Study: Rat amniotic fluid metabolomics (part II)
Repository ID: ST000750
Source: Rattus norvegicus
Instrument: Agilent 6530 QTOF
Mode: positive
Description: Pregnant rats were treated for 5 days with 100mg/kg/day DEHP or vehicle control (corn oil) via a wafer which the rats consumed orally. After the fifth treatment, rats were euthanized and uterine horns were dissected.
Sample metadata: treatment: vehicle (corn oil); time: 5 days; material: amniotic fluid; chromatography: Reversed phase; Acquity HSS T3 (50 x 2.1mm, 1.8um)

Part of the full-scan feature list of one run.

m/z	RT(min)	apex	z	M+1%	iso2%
301.179	19.87	9.6e3	-	-	-
211.102	19.87	2.8e3	-	-	-
612.292	19.88	3.8e3	-	-	-
597.331	19.89	1.0e4	1	55	17
520.837	19.89	8.1e3	2	64	-
463.341	19.89	7.3e3	1	33	-
691.444	19.89	5.8e3	1	48	-
624.314	19.89	5.1e3	1	49	41
565.804	19.89	4.8e3	-	-	-
961.696	19.89	4.8e3	1	63	28
519.310	19.89	4.2e3	1	33	-
740.498	19.89	3.0e3	2	90	-
512.397	19.89	2.6e3	1	52	-
521.985	19.89	2.3e3	3	105	-
581.281	19.89	2.2e3	-	-	-
445.331	19.90	7.7e3	1	33	-
622.304	19.90	4.6e3	1	49	-
526.409	19.90	4.3e3	1	28	-
347.185	19.90	2.4e3	1	30	-
569.297	19.90	2.3e3	1	46	-
561.293	19.90	2.3e3	-	-	-
743.505	19.90	2.1e3	2	72	-
301.681	19.91	3.0e3	-	-	-
774.494	19.91	2.6e3	2	106	-
319.215	19.91	2.4e3	-	-	-
299.160	19.95	2.7e3	1	27	-
372.310	19.96	2.4e3	-	-	-
355.259	19.97	2.7e3	-	-	-
156.991	19.98	2.3e3	-	-	-
381.262	19.99	5.7e3	1	28	-
332.332	20.00	3.4e3	-	-	-
328.143	20.01	5.5e3	2	44	-
655.277	20.02	4.1e3	1	40	17
140.962	20.04	2.7e3	-	-	-
228.589	20.07	8.5e3	2	31	-
415.147	20.07	2.4e3	-	-	-
271.167	20.08	3.7e3	-	-	-
208.078	20.08	3.3e3	-	-	-
365.137	20.10	4.0e3	1	29	-
317.175	20.10	2.5e3	-	-	-
285.149	20.11	3.3e3	-	-	-
301.145	20.11	2.8e3	-	-	-
757.355	20.12	1.1e4	1	52	14
387.167	20.12	4.2e3	2	46	-
381.263	20.15	6.8e3	1	22	-
310.235	20.16	2.7e3	-	-	-
425.287	20.17	3.5e3	1	29	-
142.031	20.20	2.8e3	-	-	-
139.974	20.22	2.1e3	-	-	-
319.223	20.27	2.8e3	-	-	-
142.974	20.27	3.9e3	-	-	-
266.209	20.29	6.7e3	-	-	-
239.144	20.29	3.6e3	1	19	-
244.228	20.30	2.7e3	-	-	-
267.200	20.31	2.8e3	-	-	-
425.287	20.32	3.8e3	1	28	-
156.989	20.32	2.7e3	-	-	-
255.195	20.32	3.4e3	-	-	-
142.033	20.34	2.5e3	-	-	-
497.251	20.35	3.3e3	-	-	-
267.193	20.37	2.9e3	-	-	-
583.257	20.37	2.4e3	1	44	-
332.332	20.38	4.8e3	-	-	-
140.079	20.38	2.2e3	-	-	-
200.201	20.39	9.0e3	1	14	-
517.372	20.39	4.8e3	-	-	-
222.182	20.39	4.1e3	-	-	-
737.501	20.39	3.9e3	-	-	-
639.406	20.39	3.2e3	-	-	-
595.381	20.39	3.0e3	-	-	-
683.433	20.39	2.9e3	-	-	-
727.460	20.39	2.2e3	-	-	-
143.032	20.40	1.3e4	-	-	-
289.178	20.42	3.1e3	-	-	-
113.964	20.47	5.0e3	-	-	-
163.076	20.49	2.4e3	-	-	-
469.312	20.49	2.3e3	1	27	-
385.202	20.52	2.6e3	-	-	-
140.962	20.55	3.0e3	-	-	-
300.290	20.56	1.1e4	1	22	-
129.027	20.56	3.5e3	-	-	-
355.226	20.57	1.3e4	1	25	20
289.155	20.60	1.3e4	1	14	-
267.176	20.60	3.8e3	-	-	-
357.241	20.60	3.5e3	-	-	-
200.024	20.62	2.5e3	-	-	-
57.071	20.67	5.9e3	1	10	-
179.572	20.67	2.2e3	-	-	-
149.023	20.68	9.5e3	-	-	-
579.294	20.68	6.0e3	1	35	-
363.113	20.68	5.6e3	1	19	-
302.071	20.68	3.7e3	-	-	-
249.182	20.68	2.7e3	1	23	-
324.218	20.68	2.6e3	-	-	-
583.257	20.68	2.3e3	1	40	-
200.083	20.69	4.0e3	2	32	-
267.176	20.73	6.0e3	1	17	-
313.146	20.75	6.8e3	1	26	-
91.055	20.76	3.7e3	-	-	-
313.144	20.77	7.5e3	1	23	-
